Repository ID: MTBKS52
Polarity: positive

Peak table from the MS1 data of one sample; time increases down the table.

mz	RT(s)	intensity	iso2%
149.954	242	7.3e0	-
388.031	242	2.2e1	-
139.989	243	8.1e0	-
664.066	243	3.3e1	-
452.214	243	2.0e1	-
433.114	243	1.9e1	-
112.016	245	1.6e1	-
114.968	245	7.1e0	-
145.929	245	1.6e1	-
373.118	245	6.1e0	-
613.161	246	2.1e1	-
115.968	246	1.1e1	-
141.962	246	3.4e1	-
596.159	247	1.1e1	-
465.095	247	2.7e1	-
114.975	248	9.1e0	-
159.106	248	2.2e1	-
610.274	249	3.8e1	-
603.115	249	3.4e1	-
115.968	249	1.1e1	-
445.108	250	2.0e1	-
330.553	250	3.5e1	-
100.504	250	7.1e0	-
433.134	250	6.1e0	-
140.995	250	5.1e0	-
581.134	251	1.7e1	-
159.101	252	3.6e1	-
154.996	252	1.2e1	-
128.951	252	3.2e1	-
111.020	253	3.1e1	-
177.050	253	2.1e1	-
110.018	253	1.3e1	-
111.983	253	1.5e1	-
171.990	253	1.0e1	-
757.218	254	3.9e1	-
158.004	254	2.0e1	-
330.232	254	1.8e1	-
112.016	254	1.7e1	-
957.283	256	1.1e1	-
597.550	257	3.8e1	-
1189.308	257	3.1e1	-
1211.302	257	2.8e1	-
746.050	258	7.1e0	-
787.243	260	1.6e1	-
145.927	260	1.3e1	-
100.509	261	1.4e1	-
115.964	261	1.3e1	-
593.150	261	2.5e1	-
111.519	261	4.1e0	-
186.958	262	3.6e1	-
128.956	262	3.6e1	-
239.129	262	1.9e1	-
142.963	262	4.1e0	-
141.956	262	3.5e1	-
536.234	262	1.9e1	-
395.099	263	2.7e1	-
147.047	263	2.1e1	-
156.975	263	1.4e1	-
112.963	264	6.1e0	-
623.129	265	3.1e1	-
842.116	265	2.3e1	-
802.179	265	2.5e1	-
516.030	265	5.1e0	-
785.186	266	2.8e1	-
676.092	266	1.5e1	-
579.166	267	4.2e1	-
155.034	267	1.1e1	-
112.014	267	1.2e1	-
139.989	267	7.1e0	-
141.959	268	3.9e1	-
346.232	268	1.9e1	-
100.512	268	9.1e0	-
611.156	269	3.7e1	-
536.216	269	1.9e1	-
158.003	269	2.2e1	-
736.747	270	1.9e1	-
374.233	270	2.8e1	-
115.967	270	1.2e1	-
127.042	271	9.0e0	-
110.015	273	1.3e1	-
115.972	273	1.2e1	-
186.960	273	3.5e1	-
564.355	273	2.7e1	-
110.019	273	1.2e1	-
612.175	273	1.1e1	-
788.202	275	2.8e1	-
159.962	276	1.4e1	-
611.166	276	3.6e1	-
596.160	276	3.0e1	-
112.017	276	1.7e1	-
577.163	277	3.6e1	-
581.155	277	4.3e1	-
347.171	278	3.5e1	-
612.164	278	1.0e1	-
102.018	278	8.1e0	-
568.254	278	3.6e0	-
544.102	278	1.6e1	-
339.076	279	3.2e1	-
175.071	279	1.1e1	-
141.961	279	4.1e1	-
169.972	279	1.2e1	-
342.134	280	2.8e1	-
626.169	280	1.8e1	-
789.194	280	2.4e1	-
375.001	280	1.9e1	-
545.081	280	1.0e1	-
114.967	280	8.9e0	-
608.383	281	2.1e1	-
100.505	281	1.1e1	-
130.008	282	1.1e1	-
145.928	282	1.1e1	-
589.193	283	9.1e0	-
100.509	284	1.7e1	-
102.014	285	1.1e1	-
112.956	285	1.1e1	-
128.954	285	4.1e1	-
141.964	285	3.1e1	-
344.253	286	2.8e1	-
158.003	286	1.8e1	-
102.126	286	4.1e0	-
110.019	286	1.9e1	-
480.118	286	1.3e1	-
771.198	286	6.1e0	-
186.957	287	3.8e1	-
625.177	287	2.5e1	-
100.012	288	6.1e0	-
111.519	288	6.1e0	-
596.166	289	2.3e1	-
112.521	290	5.1e0	-
137.975	290	4.1e0	-
429.072	290	2.0e1	-
833.206	291	3.4e1	-
428.071	291	3.2e1	-
813.176	291	3.7e1	-
823.177	291	3.4e1	-
209.154	291	2.4e1	-
816.223	291	1.3e1	-
1571.424	292	3.4e1	-
195.063	292	2.2e1	-
810.127	292	1.3e1	-
211.134	292	2.3e1	-
1597.336	292	2.0e1	-
914.113	292	2.0e1	-
787.188	292	1.7e1	-
824.606	292	1.6e1	-
769.170	292	1.2e1	-
415.066	292	1.0e1	-
648.078	293	3.7e1	-
649.084	293	3.1e1	-
405.076	293	9.1e0	-
776.982	293	2.1e1	-
596.160	294	1.7e1	-
117.935	294	8.1e0	-
110.021	295	1.0e1	-
596.277	296	2.3e1	-
186.962	297	4.1e1	-
511.121	297	5.1e0	-
171.991	297	9.1e0	-
581.140	298	1.9e1	-
625.319	298	5.7e0	-
112.014	298	1.5e1	-
115.968	298	1.2e1	-
241.886	299	8.1e0	-
141.961	299	3.5e1	-
596.174	299	1.8e1	-
110.018	300	1.5e1	-
145.928	300	1.0e1	-
594.255	300	3.0e1	-
515.190	301	1.8e1	-
139.991	301	1.3e1	-
169.975	301	1.0e1	-
510.227	301	3.3e1	-
565.145	301	1.1e1	-
142.962	301	7.1e0	-
331.082	302	2.4e1	-
114.970	302	1.3e1	-
145.925	302	1.2e1	-
129.954	302	4.1e0	-
202.945	302	3.0e0	-
657.209	302	9.1e0	-
596.290	303	2.2e1	-
100.508	303	1.2e1	-
775.208	303	6.1e0	-
111.983	304	1.7e1	-
131.086	304	1.1e1	-
595.156	304	3.6e1	-
236.937	304	5.1e0	-
112.018	305	2.5e1	-
130.005	305	8.0e0	-
117.968	305	6.3e0	-
141.963	306	3.8e1	-
307.099	306	2.3e1	-
139.983	306	1.0e1	-
594.264	306	3.1e1	-
158.005	306	2.0e1	-
112.014	306	1.4e1	-
129.952	307	3.6e0	-
115.962	307	1.1e1	-
137.975	307	5.1e0	-
171.991	308	1.3e1	-
156.966	308	1.3e1	-
159.965	310	1.5e1	-
824.124	310	1.3e1	-
117.942	310	1.1e1	-
130.014	310	7.1e0	-
184.977	311	5.1e0	-
145.934	311	1.6e1	-
656.204	311	1.0e1	-
433.114	312	1.9e1	-
114.970	312	1.8e1	-
115.965	312	1.4e1	-
102.015	313	8.1e0	-
209.154	314	1.9e1	-
111.985	314	1.6e1	-
110.018	314	1.6e1	-
105.036	314	2.2e1	-
551.252	314	6.1e0	-
123.048	315	1.0e1	-
247.980	315	8.1e0	-
892.179	315	2.5e1	-
111.979	315	1.8e1	-
874.183	315	1.1e1	-
143.960	316	1.1e1	-
741.197	316	1.0e1	-
737.294	316	4.1e0	-
1041.163	317	3.8e1	-
593.046	317	2.1e1	-
590.069	318	2.8e1	-
1009.220	318	2.2e1	-
631.113	318	2.1e1	-
401.160	318	1.7e1	-
634.083	318	1.6e1	-
1070.181	318	1.1e1	-
507.128	319	2.6e1	-
509.143	319	1.1e1	-
465.128	320	2.1e1	-
100.507	320	1.2e1	-
133.101	321	2.1e1	-
424.118	321	1.6e1	-
117.931	321	7.1e0	-
202.956	321	7.1e0	-
803.213	321	7.1e0	-
112.014	322	2.0e1	-
143.040	323	6.5e0	-
835.255	323	3.5e1	-
149.959	324	7.1e0	-
520.227	324	1.8e1	-
159.966	324	1.8e1	-
111.983	324	1.7e1	-
479.133	324	1.6e1	-
145.930	324	1.2e1	-
169.980	325	1.7e1	-
158.003	325	2.3e1	-
111.986	326	2.0e1	-
117.968	326	6.4e0	-
112.019	327	1.7e1	-
145.930	327	1.2e1	-
158.008	327	1.6e1	-
169.983	327	1.2e1	-
140.954	327	4.1e0	-
491.115	328	2.3e1	-
171.994	328	1.2e1	-
182.188	328	3.0e0	-
744.214	329	4.1e1	-
141.958	330	3.9e1	-
332.092	330	1.1e1	-
186.960	330	3.8e1	-
963.282	331	1.8e1	-
111.521	331	1.0e1	-
771.221	331	2.1e1	-
111.983	331	1.9e1	-
165.983	331	6.4e0	-
514.165	332	4.1e0	-
112.955	332	1.2e1	-
158.003	333	1.9e1	-
115.965	333	1.6e1	-
776.173	333	4.1e0	-
801.204	334	3.6e1	-
149.947	334	1.3e1	-
114.973	335	1.8e1	-
401.162	337	1.1e1	-
112.016	338	2.1e1	-
208.946	338	7.1e0	-
141.962	338	4.3e1	-
509.148	338	5.1e0	-
117.934	339	1.0e1	-
130.008	339	1.0e1	-
171.995	340	1.5e1	-
112.958	340	1.4e1	-
129.964	340	5.1e0	-
236.945	341	7.1e0	-
158.000	341	1.6e1	-
741.223	341	1.3e1	-
177.051	342	8.1e0	-
156.974	343	1.8e1	-
102.017	344	1.3e1	-
111.518	344	1.0e1	-
772.223	345	1.9e1	-
258.889	345	5.1e0	-
493.131	345	1.3e1	-
413.039	346	3.4e1	-
172.000	346	1.7e1	-
139.992	346	9.1e0	-
303.880	346	5.1e0	-
111.982	347	1.4e1	-
177.055	347	9.1e0	-
114.974	348	7.1e0	-
110.019	349	1.6e1	-
186.955	349	4.2e1	-
219.107	350	3.2e1	-
101.509	350	6.1e0	-
112.518	350	5.1e0	-
165.984	350	5.1e0	-
141.959	351	3.6e1	-
114.973	351	1.2e1	-
113.019	351	4.1e0	-
209.090	351	3.0e0	-
210.020	351	7.1e0	-
159.962	352	1.5e1	-
112.959	352	1.6e1	-
102.010	352	7.1e0	-
149.946	352	6.1e0	-
776.184	353	1.1e1	-
100.508	354	1.9e1	-
139.987	354	1.4e1	-
139.040	354	2.4e1	-
171.994	355	1.3e1	-
690.220	355	1.2e1	-
311.128	356	2.0e1	-
110.018	356	2.3e1	-
111.986	356	1.8e1	-
139.993	356	1.4e1	-
689.219	357	1.4e1	-
130.006	358	1.2e1	-
745.177	358	1.9e1	-
208.942	359	8.1e0	-
112.017	360	3.1e1	-
140.997	360	8.1e0	-
114.970	361	1.1e1	-
141.956	362	4.1e1	-
149.956	362	1.0e1	-
776.208	363	2.0e1	-
169.977	363	1.9e1	-
158.005	363	1.9e1	-
241.885	363	1.4e1	-
110.017	364	1.9e1	-
303.878	364	1.0e1	-
661.195	365	9.1e0	-
100.509	365	1.7e1	-
115.967	366	1.8e1	-
145.930	366	1.6e1	-
241.881	366	1.2e1	-
671.193	366	2.5e1	-
331.083	366	2.0e1	-
115.962	367	2.2e1	-
158.001	367	1.8e1	-
102.022	367	1.2e1	-
111.518	367	8.4e0	-
112.518	367	8.1e0	-
111.984	367	2.3e1	-
171.990	368	2.0e1	-
479.114	368	5.1e0	-
143.963	368	1.0e1	-
139.988	368	9.4e0	-
159.969	371	1.6e1	-
102.007	371	7.1e0	-
171.996	372	2.1e1	-
126.952	372	5.1e0	-
113.014	372	4.1e0	-
659.208	373	2.3e1	-
139.991	373	9.1e0	-
130.006	373	8.5e0	-
102.507	373	7.1e0	-
158.005	374	1.7e1	-
140.948	374	4.1e0	-
141.962	374	3.9e1	-
169.982	374	1.7e1	-
145.939	374	1.1e1	-
824.327	374	7.1e0	-
331.087	376	2.2e1	-
149.953	376	6.6e0	-
491.132	376	8.1e0	-
430.131	378	3.7e1	-
117.955	378	8.1e0	-
112.955	379	1.0e1	-
643.374	379	8.1e0	-
613.152	380	1.8e1	-
156.962	380	1.1e1	-
117.937	380	7.9e0	-
169.975	381	1.6e1	-
171.159	381	4.1e0	-
102.034	381	4.1e0	-
171.992	381	1.5e1	-
114.071	381	7.1e0	-
155.975	381	3.0e0	-
102.012	383	6.4e0	-
547.281	384	3.6e1	-
255.218	384	2.2e1	-
241.892	384	1.1e1	-
111.979	385	1.7e1	-
